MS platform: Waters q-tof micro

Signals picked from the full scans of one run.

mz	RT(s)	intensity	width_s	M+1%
631.567	291	7.1e3	4	50
702.542	291	3.2e3	2	-
788.528	291	2.3e3	5	-
839.575	291	1.9e3	2	-
609.526	291	1.5e3	3	-
786.665	292	6.7e3	6	73
1188.378	292	3.5e3	2	84
814.543	292	2.2e3	6	62
842.594	292	2.2e3	2	-
1175.367	292	2.0e3	5	112
805.572	292	1.4e3	3	-
824.556	292	8.3e3	4	36
844.648	292	2.2e3	1	-
780.563	292	5.0e3	2	43
838.562	292	4.2e3	1	-
730.548	292	3.4e3	2	-
876.571	292	2.9e3	4	-
819.605	292	2.8e3	2	-
701.534	292	2.5e3	3	-
836.531	292	1.5e3	2	-
1162.855	292	1.5e3	2	-
708.513	292	1.4e3	6	-
840.577	292	8.9e3	5	49
850.554	292	3.7e3	2	-
546.524	292	2.1e3	2	-
1189.369	292	2.1e3	5	-
848.615	292	3.6e3	2	62
832.583	292	1.8e3	2	-
823.614	292	1.4e3	2	-
754.570	293	5.8e3	3	37
778.569	293	3.8e3	5	-
730.563	293	3.2e3	3	-
748.518	293	2.3e3	2	-
754.604	293	1.7e3	2	-
851.569	293	2.0e3	3	47
842.576	293	2.0e3	3	-
668.619	293	1.7e3	3	-
837.545	293	1.5e3	4	-
850.631	293	8.5e3	3	57
798.543	293	7.8e3	3	31
817.583	293	2.2e3	2	-
364.260	293	1.6e3	5	-
888.649	293	7.4e3	3	61
846.636	293	3.8e3	3	-
762.513	293	2.2e3	10	-
844.655	293	1.9e3	3	81
634.540	293	1.5e3	2	-
889.651	294	3.8e3	5	52
771.600	294	1.2e4	2	-
838.552	294	3.3e3	3	66
806.568	294	2.1e3	4	-
786.510	294	3.1e3	8	-
836.547	294	2.4e3	5	-
665.458	294	2.3e3	4	-
626.515	294	2.2e3	2	-
816.556	295	1.2e4	3	51
626.534	295	1.6e3	2	-
653.551	295	1.3e4	3	47
797.580	295	9.0e3	2	-
731.597	295	1.7e3	2	-
826.621	295	2.4e3	6	-
551.506	296	5.4e3	2	35
807.509	296	2.0e3	2	-
769.002	296	5.5e3	2	-
784.622	296	2.1e3	1	-
816.636	296	1.8e3	3	-
842.611	296	1.9e3	1	-
115.499	296	1.6e3	2	-
863.636	296	7.2e3	5	-
806.508	296	4.0e3	3	41
816.622	297	1.8e3	2	-
630.544	297	1.4e3	3	-
689.534	297	2.7e3	2	-
799.625	297	1.2e4	3	-
688.528	297	7.3e3	3	43
777.606	297	5.5e3	1	-
728.548	297	1.9e3	2	-
756.487	298	2.5e3	3	38
802.580	298	5.9e3	1	54
782.503	298	3.0e3	4	44
841.576	298	2.3e3	5	-
693.519	298	2.0e3	2	-
714.542	298	3.2e3	5	-
788.529	298	2.6e3	6	-
313.275	298	2.3e3	3	-
818.604	299	6.1e3	3	59
657.580	299	6.0e3	2	44
729.603	299	1.9e3	2	-
729.558	299	1.7e3	4	71
658.538	299	4.4e3	3	48
802.565	299	4.2e3	2	-
917.612	299	2.6e3	3	54
762.523	299	2.5e3	5	70
844.620	299	1.6e3	4	-
783.562	299	3.3e3	1	-
710.591	299	2.3e3	3	48
842.604	299	1.9e3	3	-
934.639	299	1.8e3	3	66
339.289	299	1.7e3	3	-
684.557	299	4.8e3	3	46
789.535	299	1.6e3	4	-
814.545	300	2.7e3	2	67
798.542	300	1.2e4	2	53
537.536	300	5.8e3	3	48
784.615	300	5.3e3	3	52
635.540	300	4.5e3	2	37
392.294	300	2.3e3	2	-
508.285	300	2.1e3	3	-
861.610	300	2.0e3	3	-
385.273	300	1.8e3	2	-
848.657	300	1.8e3	1	60
814.514	300	1.8e3	1	-
773.596	300	5.7e3	3	-
840.569	300	5.2e3	5	-
846.618	300	4.5e3	3	54
810.645	300	4.3e3	5	46
858.598	300	3.4e3	2	53
490.498	300	2.1e3	2	46
630.553	300	1.7e3	8	-
848.643	300	2.3e3	3	-
809.651	300	7.9e3	8	48
816.575	300	5.7e3	2	-
806.569	300	4.0e3	3	47
785.613	300	2.1e3	3	-
765.548	300	1.7e3	3	-
809.590	301	5.4e3	4	-
800.541	301	4.3e3	3	-
637.555	301	2.6e3	2	-
738.539	301	1.6e3	1	-
850.632	301	7.3e3	4	-
563.521	301	1.9e3	3	-
870.669	301	1.8e3	3	58
390.273	301	1.6e3	3	-
364.262	302	1.1e4	3	22
512.314	302	1.1e4	3	27
389.305	302	6.5e3	3	-
851.576	302	2.2e3	2	-
660.560	302	1.5e3	1	-
562.519	302	3.7e3	2	-
764.558	302	2.9e3	1	-
876.649	302	1.6e3	4	60
757.540	303	1.5e3	2	-
660.552	303	1.5e3	1	-
850.570	303	3.0e3	5	-
811.645	303	1.8e3	2	-
809.634	303	2.8e3	1	-
789.548	303	1.5e3	4	-
810.677	303	2.9e3	2	-
785.641	303	2.4e3	2	-
876.574	303	1.7e3	2	57
823.617	304	1.2e4	2	-
811.664	304	4.1e3	5	-
758.610	304	3.8e3	2	-
860.616	304	9.0e3	4	59
842.641	304	1.4e3	4	-
798.583	304	4.5e3	2	-
839.554	304	2.4e3	3	-
876.633	304	2.1e3	2	-
890.600	304	1.8e3	1	-
786.525	304	1.6e3	2	-
585.518	304	1.4e3	3	-
758.574	304	2.9e3	3	-
842.567	304	2.4e3	2	39
809.665	304	1.6e3	1	-
746.536	304	4.3e3	1	-
804.594	304	3.2e3	3	-
793.562	304	3.2e3	4	-
886.638	304	1.7e3	2	43
585.527	304	1.5e3	3	-
762.529	305	2.0e3	6	63
799.596	305	1.8e3	3	-
149.024	305	1.8e3	4	-
846.605	305	3.9e3	3	47
723.592	305	1.5e3	2	-
812.538	305	4.4e3	8	65
706.538	305	2.5e3	4	61
747.535	305	1.5e3	4	-
836.559	305	4.1e3	1	-
864.568	305	1.9e3	3	-
781.594	306	7.3e3	3	-
888.648	306	6.9e3	3	-
751.615	306	2.1e3	3	-
848.654	306	7.2e3	3	55
837.573	306	2.2e3	4	-
804.654	306	2.0e3	3	-
844.622	306	4.5e3	2	61
764.554	306	3.2e3	3	-
811.650	306	2.8e3	2	-
735.567	306	1.9e3	2	-
889.649	306	4.5e3	3	-
1141.887	306	2.1e3	4	103
747.261	306	2.5e3	4	60
765.570	306	2.2e3	3	-
590.492	306	1.5e3	4	-
818.600	307	8.0e3	3	42
836.538	307	1.7e3	2	-
799.630	307	6.6e3	3	-
747.115	307	3.1e3	4	30
757.576	307	2.9e3	2	-
747.412	307	1.5e3	4	115
574.518	307	1.1e4	3	-
516.513	307	5.4e3	2	34
776.554	307	4.0e3	2	70
849.666	307	1.6e3	2	-
1129.881	307	1.6e3	3	-
1127.040	307	1.9e3	2	-
782.609	307	1.7e3	1	-
810.638	307	6.3e3	4	-
1115.878	307	3.0e3	2	-
613.555	307	2.5e3	2	42
721.090	307	2.1e3	2	-
838.541	307	1.9e3	2	-
816.556	308	7.3e3	4	56
575.522	308	4.7e3	3	21
719.582	308	4.2e3	2	-
653.550	308	3.4e3	3	53
1126.045	308	2.9e3	2	72
1128.381	308	2.2e3	3	167
721.234	308	1.7e3	2	100
828.644	308	2.7e3	3	-
825.635	308	1.7e3	1	-
721.518	308	1.6e3	4	49
1115.376	308	2.1e3	3	106
914.668	308	1.8e3	2	-
804.665	308	1.8e3	3	-
1141.385	309	1.8e3	4	-
862.628	309	5.9e3	5	50
811.656	309	3.4e3	2	-
810.565	309	2.9e3	3	-
834.602	309	2.3e3	1	-
887.635	309	1.6e3	2	-
867.660	309	1.5e3	4	-
863.632	309	3.3e3	2	-
812.538	309	2.2e3	9	-
806.601	309	2.4e3	3	-
886.630	309	2.3e3	5	-
719.546	310	3.3e3	3	-
387.288	310	1.7e3	2	-
804.592	310	1.2e4	4	52
629.551	310	1.1e4	3	50
638.563	310	1.7e3	3	-
660.558	310	8.8e3	3	44
808.587	310	6.6e3	4	53
876.588	310	3.0e3	1	52
643.529	310	2.4e3	3	50
837.550	310	1.5e3	2	-
756.553	310	1.7e3	3	-
892.686	310	1.6e3	1	-
617.511	310	1.5e3	2	-
800.553	310	1.2e4	2	47
637.556	310	4.0e3	3	-
686.572	310	3.1e3	3	49
814.540	310	2.2e3	4	-
510.300	310	1.7e3	2	32
665.518	310	1.6e3	1	54
817.567	310	1.5e3	3	-
392.294	311	7.8e3	2	32
611.544	311	7.1e3	6	42
634.542	311	7.1e3	3	36
718.540	311	5.5e3	2	-
484.283	311	4.8e3	2	35
777.623	311	1.8e3	1	-
361.277	311	3.3e3	2	29
697.368	311	2.6e3	2	-
762.535	311	2.3e3	3	57
818.577	312	5.3e3	4	-
655.567	312	2.2e3	3	-
731.560	312	1.4e3	2	-
617.550	312	3.0e3	4	-
692.565	312	1.7e3	2	-
565.524	312	1.7e3	3	33
828.639	312	4.4e3	6	21
390.278	312	5.4e3	4	-
436.283	312	2.8e3	3	26
850.570	312	2.7e3	4	-
836.645	312	2.0e3	3	-
735.569	313	4.4e3	1	-
818.564	313	3.3e3	3	50
850.577	313	2.6e3	2	-
816.575	313	2.3e3	2	-
523.473	313	5.3e3	2	32
802.651	313	1.5e3	2	-
524.472	313	1.4e3	2	-
741.498	313	1.4e3	3	-
820.620	313	7.9e3	4	52
755.549	313	7.1e3	2	-
750.543	313	4.9e3	6	48
391.280	313	1.4e3	3	-
561.526	313	1.3e4	4	43
811.648	313	7.2e3	2	-
462.299	313	6.3e3	4	26
285.244	313	5.9e3	3	24
664.459	313	5.5e3	7	-
563.466	313	4.0e3	3	36
698.505	313	2.3e3	2	-
849.624	313	1.9e3	1	-
665.505	313	1.8e3	2	-
591.535	314	9.8e3	3	43
776.535	314	2.9e3	2	-
593.523	314	2.8e3	2	-
364.262	314	9.6e3	4	23
585.530	314	5.9e3	2	-
740.497	314	3.1e3	2	-
842.596	314	2.3e3	4	-
721.512	314	2.2e3	2	41
708.505	314	1.6e3	2	-
339.291	314	1.2e4	4	25
846.605	314	5.3e3	3	58
746.508	314	3.5e3	4	-
836.544	314	2.3e3	3	-
567.498	314	3.6e3	2	45
535.522	314	3.1e3	1	-
756.565	314	3.1e3	3	-
587.541	314	2.3e3	3	-
852.649	314	1.0e4	4	55
605.456	314	8.5e3	2	42
745.561	314	5.2e3	3	-
847.608	314	3.4e3	2	-
612.552	314	3.0e3	3	-
149.024	314	2.7e3	4	-
766.528	314	1.7e3	1	-
740.487	314	1.6e3	1	-
524.540	315	6.8e3	2	31
775.626	315	6.5e3	1	-
849.666	315	4.2e3	1	-
576.508	315	2.8e3	3	-
708.517	315	2.3e3	2	-
808.577	315	1.6e3	1	-
765.611	315	1.5e3	2	-
575.507	315	9.2e3	3	28
631.471	315	7.4e3	2	37
338.342	315	2.1e3	5	-
721.506	315	2.1e3	2	-
102.128	315	1.8e3	5	-
874.643	315	1.7e3	2	-
834.616	315	3.5e3	2	-
848.653	315	8.8e3	3	53
802.573	315	5.0e3	2	58
850.639	315	2.3e3	1	35
838.557	316	2.2e3	4	-
895.577	316	1.5e3	3	-
818.593	316	3.5e3	2	-
840.573	316	3.4e3	5	-
844.597	316	2.5e3	3	-
775.598	316	1.7e3	2	-
776.558	316	6.4e3	2	46
726.538	316	4.4e3	6	34
886.631	316	3.6e3	2	51
887.621	316	1.6e3	2	-
730.571	316	8.5e3	7	34
878.589	316	8.1e3	3	59
852.592	316	6.0e3	3	44
846.669	316	4.5e3	3	-
894.566	316	1.6e3	2	-
852.660	317	3.8e3	2	-
904.602	317	2.7e3	3	-
563.540	317	2.4e3	4	51
842.584	317	2.3e3	3	-
820.586	317	7.6e3	3	46
613.556	317	2.1e3	3	46
808.623	317	3.5e3	2	33
801.617	317	2.0e3	1	-
678.545	317	7.9e3	2	40
778.570	317	2.7e3	1	-
655.568	318	1.3e4	3	48
788.523	318	4.2e3	5	52
789.755	318	2.1e3	3	-
834.535	318	1.8e3	3	44
807.634	318	1.7e3	2	-
790.295	318	1.5e3	2	-
916.673	318	1.6e3	3	-
789.890	318	1.6e3	1	-
799.588	318	7.4e3	2	-
789.005	318	2.1e3	2	-
916.687	318	1.7e3	5	70
828.626	318	1.7e3	1	-
804.592	318	5.5e3	3	49
554.550	318	2.3e3	3	-
788.420	318	1.9e3	2	-
826.634	319	1.1e4	4	-
733.579	319	3.9e3	2	-
794.597	319	1.7e3	2	-
314.280	319	2.2e3	2	-
774.633	319	2.1e3	2	-
555.556	319	1.6e3	1	-
623.369	319	1.6e3	3	35
818.646	319	3.1e3	8	-
763.119	319	1.9e3	1	-
795.080	319	1.5e3	2	-
766.561	319	3.3e3	1	-
752.557	319	2.3e3	3	-
763.264	319	2.2e3	2	59
828.644	319	2.0e3	2	-
774.618	319	1.8e3	1	-
800.560	320	7.1e3	6	-
679.431	320	5.4e3	3	59
852.578	320	4.4e3	3	-
637.565	320	2.4e3	3	-
1178.392	320	2.3e3	2	84
787.586	320	1.8e3	5	-
